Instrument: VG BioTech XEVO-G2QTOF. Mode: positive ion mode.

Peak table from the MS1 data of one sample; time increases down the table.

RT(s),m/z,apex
196,426.170,2.2e2
196,265.147,1.8e2
196,287.108,1.4e2
196,387.146,1.1e2
196,127.038,3.1e2
196,205.090,2.2e2
196,387.207,2.2e2
196,830.277,1.9e2
196,163.057,1.8e2
196,165.088,1.3e2
196,175.144,1.3e2
197,145.050,3.1e2
199,182.080,4.6e2
199,423.178,4.1e2
199,527.197,3.4e2
199,709.189,2.7e2
199,109.100,1.5e2
199,652.225,1.2e2
199,183.100,1.1e2
199,154.988,1.1e2
200,193.086,3.5e2
200,273.181,2.0e2
200,171.137,1.5e2
200,425.077,1.5e2
200,482.187,1.2e2
201,427.141,4.6e2
201,434.235,3.9e2
201,422.236,3.8e2
201,182.985,2.6e2
201,167.105,2.1e2
201,256.156,1.4e2
202,179.108,2.6e2
202,594.249,2.0e2
203,212.163,4.4e2
203,661.200,4.0e2
203,329.105,2.9e2
204,145.027,2.6e2
204,659.169,2.2e2
206,227.167,2.5e2
206,709.204,2.2e2
206,145.101,1.4e2
207,85.064,2.5e2
208,151.148,4.3e2
208,430.231,4.0e2
208,165.092,3.6e2
208,123.116,2.7e2
208,137.095,2.6e2
208,535.145,2.0e2
208,549.256,1.8e2
208,709.220,1.7e2
209,421.149,4.6e2
209,130.049,3.7e2
209,830.286,3.1e2
209,121.101,2.9e2
209,151.075,2.3e2
209,369.120,2.2e2
209,295.105,2.0e2
209,372.139,1.7e2
210,459.205,4.6e2
210,191.142,4.4e2
210,369.197,2.4e2
210,484.201,2.4e2
210,131.084,2.0e2
210,133.100,1.5e2
210,85.028,1.3e2
211,145.050,4.0e2
211,443.226,3.5e2
211,163.059,2.0e2
211,669.254,1.9e2
211,622.251,1.6e2
211,121.065,1.4e2
211,143.108,1.2e2
211,151.110,1.1e2
212,110.021,3.4e2
212,478.115,3.3e2
212,127.039,2.3e2
212,622.268,2.2e2
212,604.258,2.0e2
212,322.148,2.0e2
214,111.020,2.7e2
214,130.965,2.5e2
214,400.218,1.7e2
214,541.203,1.4e2
214,436.103,1.2e2
214,147.931,1.1e2
215,173.132,2.9e2
215,620.262,1.8e2
215,628.255,1.5e2
215,549.156,1.3e2
215,525.198,1.9e2
216,620.241,3.0e2
216,627.167,2.7e2
216,169.976,2.3e2
216,167.072,1.8e2
216,155.106,4.0e2
216,209.117,2.5e2
216,201.147,1.9e2
216,551.763,1.4e2
217,235.098,4.1e2
217,606.257,3.5e2
217,173.059,3.4e2
217,383.154,3.1e2
217,130.969,2.2e2
217,183.065,2.1e2
217,293.099,1.6e2
217,418.157,1.5e2
218,725.251,2.8e2
218,201.151,2.5e2
218,625.304,1.8e2
218,153.124,1.5e2
218,707.182,1.4e2
219,242.047,2.0e2
219,293.621,1.3e2
219,678.232,1.7e2
219,111.021,2.9e2
219,625.287,2.6e2
219,175.149,2.3e2
219,688.269,2.2e2
219,536.256,1.4e2
219,682.213,1.4e2
219,1082.415,1.2e2
220,455.133,2.0e2
220,183.103,1.4e2
220,622.267,2.4e2
220,610.200,2.0e2
220,181.088,1.7e2
220,171.994,1.7e2
220,462.230,1.5e2
220,158.003,1.5e2
220,651.221,1.4e2
220,594.268,1.3e2
220,373.070,4.4e2
220,181.121,2.3e2
220,443.299,1.9e2
220,353.085,1.6e2
220,449.117,1.3e2
220,607.285,1.2e2
220,470.214,1.2e2
221,650.230,1.9e2
221,706.264,1.7e2
221,183.138,3.7e2
221,393.077,3.1e2
221,293.102,2.1e2
221,480.184,1.8e2
221,175.062,1.5e2
221,455.138,2.4e2
221,169.976,1.8e2
221,589.268,1.2e2
223,434.200,2.7e2
223,625.150,2.6e2
223,606.283,2.6e2
223,852.302,2.5e2
223,135.120,2.4e2
223,694.234,1.8e2
223,235.168,1.7e2
223,322.148,1.4e2
223,450.742,1.2e2
224,202.122,4.4e2
224,207.062,2.9e2
224,186.954,2.8e2
224,677.270,2.2e2
224,492.186,2.1e2
224,165.090,2.0e2
224,209.111,1.2e2
224,195.138,2.7e2
224,549.256,2.1e2
224,177.125,2.1e2
224,227.163,1.9e2
224,182.986,1.8e2
224,189.134,1.5e2
224,154.990,1.3e2
224,130.049,1.1e2
225,427.161,1.5e2
225,777.254,1.2e2
225,209.122,1.1e2
225,223.131,3.3e2
225,401.162,3.2e2
225,149.097,1.4e2
225,503.188,1.3e2
226,636.232,3.4e2
226,435.159,3.1e2
226,355.097,2.9e2
226,223.136,2.0e2
226,219.173,1.7e2
226,618.238,1.5e2
226,241.072,4.8e2
226,422.150,4.5e2
226,97.027,4.4e2
226,463.152,3.4e2
226,438.233,3.2e2
226,517.131,3.2e2
226,816.327,2.5e2
226,247.082,1.5e2
227,127.038,4.7e2
227,137.096,4.6e2
227,163.060,4.5e2
227,620.251,4.3e2
227,233.138,4.0e2
227,215.126,3.4e2
227,435.143,3.0e2
228,179.069,4.4e2
228,135.116,2.6e2
228,153.128,2.1e2
228,275.059,1.6e2
228,167.105,1.5e2
228,602.247,1.4e2
229,339.107,4.6e2
229,793.239,3.7e2
229,217.068,2.6e2
230,151.112,3.3e2
232,226.151,3.5e2
232,130.966,2.6e2
232,666.238,2.4e2
232,432.255,1.8e2
232,650.152,1.5e2
233,387.206,4.5e2
233,1043.431,1.6e2
233,186.955,1.5e2
233,1113.438,1.4e2
234,251.137,2.7e2
234,662.231,1.3e2
235,662.249,3.7e2
236,622.266,3.7e2
236,1181.471,3.6e2
236,111.019,3.4e2
236,360.110,2.4e2
236,594.285,2.0e2
237,588.262,4.6e2
237,372.214,4.2e2
237,521.246,3.6e2
237,682.222,1.7e2
237,343.091,1.2e2
239,251.165,2.9e2
239,207.063,2.6e2
239,355.108,2.2e2
239,135.078,1.6e2
239,147.119,1.6e2
239,401.154,1.4e2
239,169.979,1.3e2
240,627.161,1.4e2
240,112.018,1.4e2
240,193.157,1.1e2
241,579.215,3.5e2
241,182.986,2.5e2
241,435.161,2.1e2
241,435.177,2.1e2
241,186.959,1.8e2
241,375.178,1.8e2
242,447.174,3.3e2
242,499.196,3.1e2
243,227.165,3.8e2
243,517.186,1.9e2
243,205.123,1.8e2
243,754.340,1.5e2
244,837.286,2.9e2
244,604.251,2.5e2
244,572.260,1.7e2
244,221.153,1.6e2
244,181.120,1.4e2
244,265.152,1.1e2
244,153.092,1.1e2
244,89.505,1.1e2
247,372.197,2.4e2
247,141.958,2.0e2
247,182.982,1.6e2
248,579.318,3.4e2
248,448.091,3.2e2
248,110.020,3.1e2
249,447.089,4.7e2
249,608.273,2.7e2
250,620.264,1.5e2
251,576.273,4.5e2
251,666.199,4.1e2
251,662.260,2.5e2
251,682.214,1.8e2
251,353.157,1.1e2
251,668.240,4.0e2
251,671.167,2.8e2
251,165.090,1.1e2
252,667.210,3.3e2
252,235.167,2.2e2
252,682.198,1.2e2
252,587.176,1.2e2
253,648.193,3.1e2
253,509.192,2.3e2
253,624.276,1.9e2
253,949.348,1.7e2
253,183.139,1.1e2
254,582.205,2.1e2
254,604.247,2.0e2
254,693.262,1.3e2
254,217.161,1.2e2
255,581.197,2.8e2
255,473.197,2.7e2
255,622.266,1.8e2
255,356.189,1.4e2
255,672.265,1.4e2
255,543.195,1.3e2
256,664.280,3.4e2
256,852.292,2.6e2
256,604.263,2.6e2
256,130.065,1.9e2
256,606.258,1.9e2
256,201.164,1.8e2
256,237.150,1.2e2
256,545.206,4.3e2
256,337.093,3.4e2
256,664.192,2.1e2
256,632.223,1.8e2
256,314.134,1.4e2
256,355.109,1.2e2
257,529.213,3.4e2
257,225.143,2.5e2
257,610.182,2.4e2
257,355.099,2.3e2
257,372.203,2.2e2
257,515.230,2.2e2
257,167.033,1.9e2
257,130.964,1.7e2
257,708.207,1.6e2
257,163.111,1.4e2
257,147.117,1.4e2
258,723.289,4.6e2
258,225.148,3.7e2
258,672.276,2.5e2
258,545.259,2.0e2
258,562.194,1.5e2
259,236.144,4.4e2
259,177.055,3.0e2
259,520.266,2.9e2
259,465.198,2.9e2
259,207.135,2.4e2
259,707.240,2.2e2
259,130.967,1.9e2
259,501.242,1.8e2
259,175.147,1.8e2
259,125.095,1.7e2
259,541.218,1.2e2
260,785.194,2.9e2
260,563.205,1.9e2
260,149.131,1.8e2
260,417.258,1.3e2
260,109.101,1.3e2
260,237.187,1.3e2
260,735.313,3.3e2
260,834.294,2.7e2
260,192.150,1.9e2
262,565.153,4.6e2
262,314.137,3.3e2
262,141.090,2.7e2
262,372.211,2.0e2
262,189.128,1.9e2
262,643.163,1.1e2
263,705.228,4.3e2
263,777.254,2.5e2
263,547.704,1.8e2
264,788.194,2.7e2
264,235.173,2.6e2
264,186.954,1.7e2
265,606.291,2.7e2
265,431.199,2.6e2
265,787.196,2.5e2
265,319.128,2.4e2
265,852.276,2.0e2
265,682.226,1.9e2
265,479.122,4.4e2
265,153.127,2.0e2
265,834.257,1.8e2
265,591.225,1.6e2
265,780.327,1.5e2
265,481.179,1.2e2
265,233.120,1.1e2
266,375.238,3.4e2
266,604.277,2.4e2
266,163.145,2.1e2
266,112.017,1.8e2
266,662.202,1.7e2
266,171.993,1.7e2
266,595.192,2.6e2
267,417.266,2.3e2
267,777.266,1.9e2
267,169.979,1.8e2
268,639.187,2.4e2
268,690.216,2.4e2
268,583.230,4.2e2
269,588.263,4.3e2
269,677.234,3.9e2
269,565.213,3.3e2
269,130.966,2.6e2
269,177.054,1.8e2
269,253.181,1.6e2
269,141.094,1.4e2
269,793.253,1.4e2
271,835.296,3.0e2
271,679.271,1.7e2
271,794.312,1.1e2
272,393.186,4.6e2
272,135.081,4.5e2
272,417.273,4.2e2
272,163.148,3.6e2
